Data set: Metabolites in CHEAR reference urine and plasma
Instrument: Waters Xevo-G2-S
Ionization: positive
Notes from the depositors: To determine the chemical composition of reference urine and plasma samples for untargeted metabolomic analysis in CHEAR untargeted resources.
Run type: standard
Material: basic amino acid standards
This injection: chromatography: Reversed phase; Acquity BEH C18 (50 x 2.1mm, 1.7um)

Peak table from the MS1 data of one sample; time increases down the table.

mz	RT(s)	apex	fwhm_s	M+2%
171.152	31	2.6e2	23	-
229.161	31	1.6e2	9	-
312.005	32	1.0e3	22	-
174.114	32	7.4e2	6	-
290.044	32	4.7e2	11	-
191.966	32	2.9e2	9	-
193.945	32	2.8e2	12	-
547.078	32	2.4e2	9	-
586.052	32	2.3e2	16	-
122.106	32	1.2e2	5	-
157.091	33	5.9e2	7	-
255.011	33	5.1e2	13	-
338.112	33	1.8e2	7	-
297.048	33	1.1e2	8	-
365.124	34	2.3e2	8	-
213.166	35	1.1e3	8	-
296.039	35	6.3e2	10	-
59.052	35	3.0e2	12	-
175.967	35	2.7e2	14	-
184.016	35	1.5e2	5	-
236.079	35	1.3e2	9	-
191.976	35	1.2e2	18	-
137.987	36	7.6e2	9	-
321.120	36	3.9e2	9	-
221.028	36	2.8e2	14	-
547.114	36	2.7e2	5	-
174.956	36	2.3e2	12	-
311.986	37	4.6e2	12	-
161.012	37	4.5e2	5	-
271.031	37	4.3e2	6	-
107.042	37	3.1e2	3	-
273.037	37	2.3e2	10	-
547.092	38	4.2e2	7	-
245.078	38	3.6e2	16	-
202.044	38	3.3e2	10	-
280.103	38	2.9e2	9	-
174.109	38	2.8e2	6	-
104.102	38	1.7e2	8	-
585.075	38	1.4e2	6	-
203.970	39	7.4e2	11	-
259.026	39	7.2e2	11	-
142.992	39	3.1e2	7	-
137.984	40	9.5e2	6	19
292.025	40	4.5e2	11	-
327.973	40	3.8e2	12	-
161.018	40	3.0e2	18	-
525.097	40	2.5e2	7	-
98.987	40	1.5e2	5	-
874.067	40	1.2e2	6	-
237.059	41	7.0e2	6	-
221.021	41	6.5e2	10	-
312.022	41	3.6e2	22	-
137.978	41	2.6e2	8	-
185.029	41	2.0e2	10	-
269.022	41	1.6e2	7	-
160.085	41	1.3e2	9	-
251.083	41	1.0e2	10	-
184.038	42	5.6e2	12	-
547.075	42	3.6e2	5	-
238.046	42	2.6e2	14	-
172.965	42	2.0e2	6	-
153.048	42	2.0e2	9	-
776.174	42	1.3e2	6	-
143.003	43	9.2e2	23	-
137.991	43	8.3e2	12	-
275.057	43	7.5e2	8	-
291.021	43	6.1e2	9	-
275.037	43	3.9e2	7	-
189.007	43	2.9e2	4	-
119.051	43	1.8e2	9	-
140.072	43	1.6e2	10	-
653.029	43	1.5e2	14	-
236.067	43	1.3e2	8	-
259.031	44	8.4e2	11	-
182.982	44	6.0e2	10	-
182.996	44	3.2e2	9	-
858.081	44	2.3e2	27	-
255.000	44	2.1e2	13	-
569.051	44	2.0e2	13	-
202.049	44	1.9e2	9	-
175.976	46	7.1e2	26	-
337.112	46	2.6e2	23	-
171.147	46	2.6e2	10	-
139.986	46	2.5e2	14	-
157.077	46	2.0e2	10	-
239.046	46	1.9e2	7	-
280.094	47	4.2e2	7	-
327.966	47	3.6e2	12	-
525.118	47	2.7e2	12	-
174.951	47	2.2e2	14	-
754.179	47	2.2e2	20	-
274.016	47	2.0e2	8	-
563.043	47	1.7e2	7	-
254.063	48	7.3e2	9	-
585.027	48	4.4e2	12	-
337.105	48	4.1e2	14	-
167.018	48	3.8e2	7	-
301.071	48	3.0e2	18	-
104.108	48	2.8e2	13	-
273.032	49	1.4e2	7	-
